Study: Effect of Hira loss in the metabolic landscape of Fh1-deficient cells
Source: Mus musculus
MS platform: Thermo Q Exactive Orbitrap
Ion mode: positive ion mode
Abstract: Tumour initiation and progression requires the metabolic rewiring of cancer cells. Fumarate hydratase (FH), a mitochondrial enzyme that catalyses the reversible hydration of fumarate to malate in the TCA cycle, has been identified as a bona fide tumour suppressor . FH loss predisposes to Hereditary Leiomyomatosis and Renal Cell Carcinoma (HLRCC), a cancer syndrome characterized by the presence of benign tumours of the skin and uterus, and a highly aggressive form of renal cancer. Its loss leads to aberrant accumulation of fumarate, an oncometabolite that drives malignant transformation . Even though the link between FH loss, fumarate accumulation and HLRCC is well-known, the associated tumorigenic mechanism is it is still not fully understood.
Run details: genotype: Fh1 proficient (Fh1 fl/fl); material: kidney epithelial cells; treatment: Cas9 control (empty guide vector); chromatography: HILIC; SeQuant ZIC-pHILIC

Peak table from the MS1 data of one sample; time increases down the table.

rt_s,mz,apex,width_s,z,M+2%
203,323.174,2.7e5,6,-,-
203,117.066,2.6e5,5,-,-
205,131.049,2.1e6,5,-,-
205,758.568,1.2e6,17,1,-
205,405.200,6.9e5,20,-,-
205,718.572,4.2e5,14,-,-
205,91.054,3.6e5,7,-,-
205,784.582,3.3e5,17,-,-
205,496.080,3.2e5,9,-,-
205,730.536,2.8e5,10,-,-
206,212.105,1.6e6,94,-,-
206,120.084,9.9e5,12,-,-
206,237.087,9.1e5,7,-,-
206,787.602,7.6e5,16,-,-
206,294.154,6.9e5,10,-,-
206,436.198,3.5e5,12,-,-
207,77.038,9.3e5,5,-,-
207,331.164,7.3e5,5,1,-
207,212.081,6.9e5,22,-,-
207,505.221,6.4e5,17,-,-
207,226.082,5.0e5,6,-,-
207,280.121,4.5e5,10,-,-
207,105.074,4.2e5,32,-,-
207,384.176,3.7e5,5,-,-
208,79.021,2.5e6,14,-,-
208,107.049,1.8e6,10,-,-
208,404.217,1.0e6,13,1,13
208,91.054,8.4e5,8,-,-
208,492.087,7.7e5,14,-,-
208,148.075,7.5e5,9,-,-
208,270.148,6.4e5,10,-,-
208,193.095,5.3e5,10,-,-
208,438.178,5.1e5,16,-,-
208,161.107,4.5e5,7,-,-
208,410.182,4.2e5,6,-,-
209,494.083,8.2e5,14,-,-
209,104.061,4.7e5,7,-,-
209,119.073,4.3e5,6,-,-
209,210.050,3.7e5,10,-,-
210,506.205,6.7e5,14,-,-
210,166.062,6.1e5,9,-,-
210,120.088,3.8e5,10,-,-
210,232.129,3.4e5,5,-,-
211,250.051,1.5e6,18,-,-
211,203.103,1.1e6,12,-,-
211,422.184,9.7e5,14,-,-
211,656.251,4.7e5,20,-,-
211,478.254,4.5e5,7,-,-
213,212.084,1.7e6,73,-,-
213,227.139,6.9e5,20,-,-
213,195.088,6.0e5,38,-,-
213,446.218,5.6e5,6,-,-
213,421.199,4.6e5,10,-,-
213,733.555,4.6e5,18,-,-
213,425.178,3.9e5,17,-,-
213,339.620,3.7e5,14,-,-
213,227.113,3.1e5,5,-,-
213,121.087,2.4e5,5,-,-
214,88.076,1.4e6,12,-,-
214,281.140,1.1e6,7,-,-
214,356.154,7.7e5,8,-,-
214,298.166,5.6e5,5,-,-
214,168.069,3.7e5,12,-,-
214,139.098,3.5e5,8,-,-
214,98.983,3.3e5,12,-,-
214,252.125,3.2e5,13,-,-
214,253.263,3.1e5,12,-,-
214,122.081,2.9e5,13,-,-
214,461.138,2.7e5,8,-,-
214,212.060,2.5e5,7,-,-
214,308.196,2.4e5,23,-,-
215,424.185,5.8e5,24,-,-
215,214.086,4.3e5,9,-,-
215,177.055,2.7e5,19,-,-
215,280.144,2.7e5,6,-,-
215,229.154,2.5e5,16,-,-
215,224.185,2.4e5,14,-,-
215,405.172,2.3e5,3,-,-
216,298.114,3.5e5,9,-,-
217,212.109,6.7e5,43,-,-
217,253.129,3.4e5,24,-,-
217,217.107,3.1e5,24,-,-
218,486.280,3.8e5,8,-,-
218,190.097,3.5e5,24,-,-
218,236.073,3.3e5,31,-,-
220,315.158,1.1e6,16,-,-
220,537.165,4.4e5,31,-,-
220,302.124,3.2e5,10,-,-
220,285.180,3.1e5,20,-,-
220,429.278,2.8e5,16,-,-
221,262.165,1.3e6,15,1,-
221,202.217,8.6e5,16,-,-
221,158.081,6.0e5,19,-,-
223,132.096,4.7e5,7,-,-
223,129.066,4.3e5,23,-,-
223,374.062,4.0e5,17,-,-
223,414.259,3.8e5,16,-,-
223,346.031,3.5e5,26,-,-
223,265.165,2.3e5,19,-,-
224,428.275,1.0e6,19,-,-
224,372.065,5.3e5,15,-,-
224,159.028,5.2e5,9,-,-
224,118.081,3.2e5,14,-,-
224,239.149,2.4e5,30,-,-
225,148.097,2.4e6,10,1,-
225,144.102,1.7e6,12,-,-
225,268.140,1.6e6,10,1,-
225,111.055,5.6e5,42,-,-
225,344.034,4.1e5,20,-,-
225,180.102,3.0e5,22,-,-
225,106.086,2.9e5,14,-,-
225,128.071,2.7e5,23,-,-
225,240.109,2.7e5,9,-,-
225,172.097,2.5e5,19,-,-
225,271.165,2.4e5,14,-,-
227,228.098,2.0e6,13,1,-
227,87.100,9.6e5,8,-,-
227,167.101,5.8e5,19,-,-
227,353.206,3.8e5,24,-,-
227,156.138,2.9e5,15,-,-
227,258.153,2.8e5,7,-,-
227,210.113,2.2e5,22,-,-
228,252.997,6.5e5,27,-,-
228,150.058,4.1e5,8,-,-
228,284.196,3.2e5,15,-,-
228,218.102,3.1e5,20,-,-
228,212.117,3.1e5,22,-,-
228,212.075,2.9e5,12,-,-
228,136.062,2.8e5,20,-,-
228,168.113,2.7e5,21,-,-
228,392.287,2.5e5,32,-,-
228,156.102,2.3e5,13,-,-
229,79.021,2.6e6,28,-,-
229,88.076,2.4e6,12,-,-
229,76.076,1.5e6,10,-,-
229,161.092,8.0e5,12,-,-
229,439.185,5.5e5,13,-,-
229,262.143,4.8e5,17,-,-
229,212.112,4.0e5,17,-,-
229,98.984,4.0e5,24,-,-
229,102.091,3.6e5,19,-,-
229,146.081,3.4e5,9,-,-
229,141.113,3.4e5,20,-,-
229,232.118,3.1e5,24,-,-
229,198.112,3.1e5,35,-,-
229,201.123,2.9e5,20,-,-
229,246.133,2.9e5,24,-,-
229,407.206,2.4e5,6,-,-
230,132.096,1.8e6,7,-,-
230,194.117,1.1e6,192,-,-
230,157.170,5.0e5,26,-,-
230,231.124,4.7e5,24,-,-
230,195.122,4.1e5,21,-,-
230,196.080,3.2e5,13,-,-
230,98.983,3.2e5,9,-,-
230,235.154,3.0e5,22,-,-
230,747.608,2.9e5,8,-,-
230,421.233,2.6e5,7,-,-
230,140.011,2.6e5,23,-,-
230,96.064,2.6e5,10,-,-
230,245.149,2.6e5,19,-,-
230,188.111,2.4e5,9,-,-
230,165.102,2.3e5,24,-,-
230,211.108,2.2e5,6,-,-
231,118.083,4.9e5,7,-,-
231,686.200,2.8e5,12,-,-
231,340.189,2.2e5,6,-,-
232,129.102,2.5e6,10,-,-
232,150.058,9.5e5,5,-,-
232,132.083,3.2e5,7,-,-
234,132.093,7.1e5,17,-,-
234,193.155,5.4e5,8,-,-
234,519.291,3.8e5,8,-,-
234,402.212,3.1e5,14,-,-
234,275.258,2.9e5,5,-,-
234,516.318,2.4e5,16,-,-
236,318.300,5.5e5,22,-,-
236,80.050,2.9e5,9,-,-
237,193.095,5.0e5,12,-,-
237,132.113,3.5e5,13,-,-
237,344.227,3.0e5,13,-,-
237,127.123,2.9e5,6,-,-
238,462.096,3.1e5,8,-,-
238,452.167,3.0e5,10,-,-
238,444.222,2.9e5,9,-,-
239,133.099,2.2e6,14,-,-
239,241.079,1.9e6,13,1,-
239,261.144,5.8e5,13,-,-
239,87.093,4.7e5,8,-,-
239,75.031,3.2e5,8,-,-
239,201.087,3.1e5,12,-,-
239,184.060,3.0e5,6,-,-
240,202.071,2.9e5,8,-,-
240,578.441,2.4e5,6,-,-
242,350.191,7.2e5,13,-,-
242,132.111,5.4e5,15,-,-
242,132.120,3.3e5,13,-,-
242,257.053,3.0e5,3,-,-
242,385.101,2.5e5,13,-,-
243,84.044,5.4e5,9,-,-
